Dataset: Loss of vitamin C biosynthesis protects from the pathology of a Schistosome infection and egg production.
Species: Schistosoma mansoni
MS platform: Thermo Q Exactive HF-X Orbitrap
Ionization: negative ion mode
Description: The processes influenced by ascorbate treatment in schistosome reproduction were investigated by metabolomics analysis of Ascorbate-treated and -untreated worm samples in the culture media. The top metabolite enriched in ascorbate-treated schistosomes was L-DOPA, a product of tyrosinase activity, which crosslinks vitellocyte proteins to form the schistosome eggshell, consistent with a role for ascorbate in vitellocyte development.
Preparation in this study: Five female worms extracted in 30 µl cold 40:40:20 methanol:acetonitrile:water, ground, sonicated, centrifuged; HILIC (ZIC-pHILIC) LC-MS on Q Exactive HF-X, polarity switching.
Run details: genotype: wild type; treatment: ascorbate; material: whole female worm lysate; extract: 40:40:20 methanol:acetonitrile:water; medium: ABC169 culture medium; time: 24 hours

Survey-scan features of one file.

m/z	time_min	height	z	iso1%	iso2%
307.112	6.05	8.1e6	1	15	5
96.970	6.07	7.2e6	-	-	-
114.056	6.11	1.3e8	1	7	-
94.981	6.13	5.0e6	-	-	-
89.025	6.15	3.1e7	-	-	-
114.078	6.16	3.0e6	-	-	-
89.024	6.18	3.0e7	-	-	-
114.056	6.20	2.1e8	1	0	-
116.072	6.24	4.4e7	1	4	-
114.056	6.26	3.0e8	1	0	-
115.059	6.28	1.6e7	1	2	-
237.092	6.32	5.9e7	-	-	-
114.078	6.32	3.3e6	1	5	-
180.067	6.33	4.0e6	-	-	-
114.056	6.35	3.0e8	-	-	-
89.025	6.35	2.2e7	-	-	-
497.172	6.39	5.9e6	1	18	9
136.040	6.39	3.9e6	-	-	-
215.033	6.41	7.4e6	-	-	-
128.035	6.43	1.5e7	-	-	-
119.035	6.43	9.1e6	-	-	-
237.092	6.45	8.7e7	1	8	4
89.024	6.47	2.1e7	-	-	-
128.035	6.49	1.4e7	-	-	-
119.035	6.49	1.3e7	-	-	-
89.024	6.50	1.9e7	-	-	-
233.017	6.50	6.7e6	-	-	-
256.060	6.52	3.5e6	-	-	-
89.024	6.56	2.0e7	-	-	-
215.033	6.58	1.4e7	1	6	30
170.833	6.60	1.7e7	1	5	56
168.836	6.60	1.1e7	-	-	-
156.991	6.60	4.5e6	-	-	-
114.056	6.62	5.3e7	-	-	-
217.003	6.62	4.5e6	1	6	-
201.026	6.62	4.2e6	1	5	17
174.829	6.62	3.2e6	-	-	-
89.024	6.66	1.9e7	-	-	-
180.067	6.69	2.2e7	1	8	-
89.025	6.69	1.7e7	-	-	-
119.035	6.69	1.3e7	-	-	-
141.017	6.75	2.3e7	1	3	1
89.024	6.75	1.7e7	-	-	-
189.041	6.75	1.3e7	1	6	1
94.981	6.75	1.3e7	-	-	-
233.017	6.75	7.1e6	-	-	-
237.092	6.75	5.2e6	1	7	-
114.056	6.79	3.2e7	-	-	-
89.025	6.79	1.7e7	-	-	-
255.233	6.81	1.4e7	-	-	-
217.049	6.83	5.8e6	-	-	-
89.024	6.85	1.5e7	-	-	-
141.017	6.87	1.3e7	-	-	-
217.049	6.90	7.6e6	1	7	30
181.072	6.90	3.9e6	1	6	-
89.025	6.92	1.3e7	-	-	-
233.017	6.92	7.7e6	-	-	-
226.997	6.92	4.5e6	-	-	-
119.035	7.02	1.1e7	-	-	-
215.033	7.04	5.9e7	-	-	-
217.030	7.04	1.9e7	-	-	-
255.233	7.04	1.6e7	-	-	-
89.025	7.04	1.3e7	-	-	-
283.264	7.04	9.3e6	-	-	-
89.025	7.09	1.3e7	-	-	-
179.056	7.09	6.2e6	-	-	-
119.035	7.11	1.3e7	-	-	-
88.040	7.13	4.5e6	1	3	-
367.106	7.15	9.1e6	-	-	-
88.040	7.15	7.5e6	-	-	-
89.025	7.17	1.1e7	-	-	-
242.080	7.17	9.3e6	-	-	-
155.002	7.21	1.1e7	-	-	-
233.017	7.21	6.3e6	-	-	-
135.030	7.23	3.1e6	-	-	-
88.040	7.25	6.7e7	-	-	-
94.981	7.25	7.7e6	-	-	-
88.040	7.27	7.6e7	-	-	-
114.056	7.27	1.6e7	-	-	-
135.030	7.28	5.0e6	1	4	3
242.080	7.30	2.3e7	-	-	-
88.040	7.32	1.4e8	-	-	-
89.025	7.32	1.0e7	-	-	-
114.056	7.34	1.4e7	-	-	-
215.033	7.36	7.6e7	1	6	35
292.072	7.36	4.5e6	1	8	38
88.040	7.38	2.7e8	-	-	-
118.051	7.38	2.4e7	1	4	-
316.117	7.38	1.9e7	1	10	1
239.077	7.38	3.4e6	1	11	-
179.056	7.40	8.1e6	1	6	-
113.024	7.42	3.7e6	1	4	-
88.025	7.42	3.5e6	-	-	-
88.040	7.45	2.6e8	1	3	-
88.040	7.49	2.8e8	1	1	-
89.025	7.49	9.8e6	-	-	-
121.030	7.51	2.7e7	-	-	-
145.062	7.51	2.5e7	-	-	-
118.051	7.51	4.9e6	-	-	-
165.019	7.53	1.6e8	-	-	-
175.025	7.53	4.0e6	-	-	-
155.002	7.55	1.1e7	-	-	-
88.041	7.61	5.0e7	1	2	-
114.056	7.62	1.0e7	-	-	-
141.017	7.62	5.5e6	-	-	-
96.970	7.62	5.3e6	-	-	-
145.062	7.66	1.1e8	1	0	1
175.025	7.66	2.7e7	-	-	-
127.051	7.66	4.4e6	1	4	-
377.086	7.66	3.6e6	1	14	34
121.029	7.68	4.0e7	1	0	-
166.029	7.68	2.8e7	-	-	-
166.023	7.68	1.3e7	1	7	-
145.062	7.70	8.7e7	1	6	1
88.041	7.70	3.5e7	-	-	-
121.029	7.74	3.0e7	-	-	-
166.029	7.76	5.7e7	1	0	4
166.023	7.76	9.2e6	1	3	26
124.007	7.78	3.9e6	-	-	-
255.233	7.79	1.4e7	-	-	-
166.023	7.79	6.3e6	1	5	-
74.025	7.79	3.1e6	-	-	-
88.041	7.81	2.7e7	-	-	-
89.024	7.81	8.6e6	-	-	-
131.046	7.81	8.4e6	1	4	-
540.054	7.85	9.9e6	1	16	-
662.102	7.85	3.4e6	1	22	-
175.025	7.87	4.4e7	-	-	-
74.025	7.87	5.3e6	-	-	-
214.049	7.89	9.3e6	-	-	-
104.035	7.91	1.5e7	-	-	-
88.041	7.93	1.9e7	-	-	-
89.024	7.93	8.1e6	-	-	-
114.056	7.93	7.9e6	-	-	-
141.017	7.93	3.4e6	-	-	-
146.046	7.95	3.0e7	1	0	1
214.049	7.98	1.9e7	1	5	1
104.035	7.98	1.6e7	1	3	-
155.002	7.98	7.0e6	-	-	-
146.046	8.00	3.1e7	-	-	-
114.056	8.00	7.9e6	-	-	-
88.040	8.02	1.8e7	-	-	-
176.028	8.02	4.0e6	1	16	-
104.036	8.04	1.0e7	-	-	-
90.019	8.06	3.6e6	-	-	-
181.045	8.08	1.1e8	1	0	1
175.025	8.08	6.6e7	1	7	1
180.042	8.08	6.2e6	-	-	-
365.063	8.08	4.1e6	1	8	4
371.083	8.08	3.3e6	-	-	-
242.080	8.10	4.1e6	1	8	-
168.043	8.10	3.5e6	-	-	-
346.056	8.12	5.7e7	1	11	1
274.105	8.12	9.2e6	1	10	-
87.009	8.12	2.8e6	1	4	5
119.035	8.14	1.3e7	-	-	-
401.130	8.17	8.9e6	1	15	3
341.109	8.17	7.5e6	1	14	2
306.077	8.19	4.8e7	1	10	4
102.056	8.19	3.9e6	1	6	-
128.035	8.23	1.1e7	1	5	1
146.046	8.25	8.3e7	1	0	1
88.040	8.25	1.5e7	-	-	-
132.030	8.25	9.6e6	-	-	-
102.056	8.25	6.8e6	1	3	-
488.162	8.25	5.0e6	1	18	4
147.049	8.25	4.1e6	1	2	-
128.036	8.27	9.1e6	1	5	1
119.035	8.33	1.2e7	-	-	-
89.024	8.33	6.7e6	-	-	-
88.040	8.36	1.5e7	1	2	-
132.030	8.38	3.0e7	1	3	-
88.040	8.42	1.4e7	1	2	-
94.981	8.46	3.8e6	-	-	-
239.077	8.48	5.5e6	-	-	-
166.023	8.54	5.5e6	-	-	-
110.985	8.55	9.3e6	-	-	-
217.083	8.55	5.6e6	1	10	-
141.017	8.57	5.7e6	-	-	-
291.049	8.57	3.4e6	1	8	-
179.056	8.59	2.0e8	1	7	1
78.959	8.59	7.7e6	-	-	-
243.062	8.61	6.0e6	1	9	-
283.030	8.61	3.9e6	1	6	3
239.077	8.63	1.4e8	1	9	1
215.033	8.63	3.0e7	1	7	31
367.106	8.63	2.1e7	1	12	2
161.046	8.63	1.9e7	1	5	1
87.009	8.63	7.6e6	1	2	-
366.109	8.63	5.1e6	1	17	50
125.024	8.63	3.2e6	1	5	-
154.062	8.63	3.1e6	1	6	4
121.029	8.65	2.8e7	-	-	-
155.002	8.67	5.7e6	-	-	-
165.019	8.69	1.4e8	1	9	1
121.030	8.71	3.3e7	1	0	-
233.078	8.71	3.7e6	1	10	-
203.067	8.71	2.9e6	1	11	-
121.030	8.74	2.4e7	1	0	-
96.970	8.78	7.4e6	-	-	-
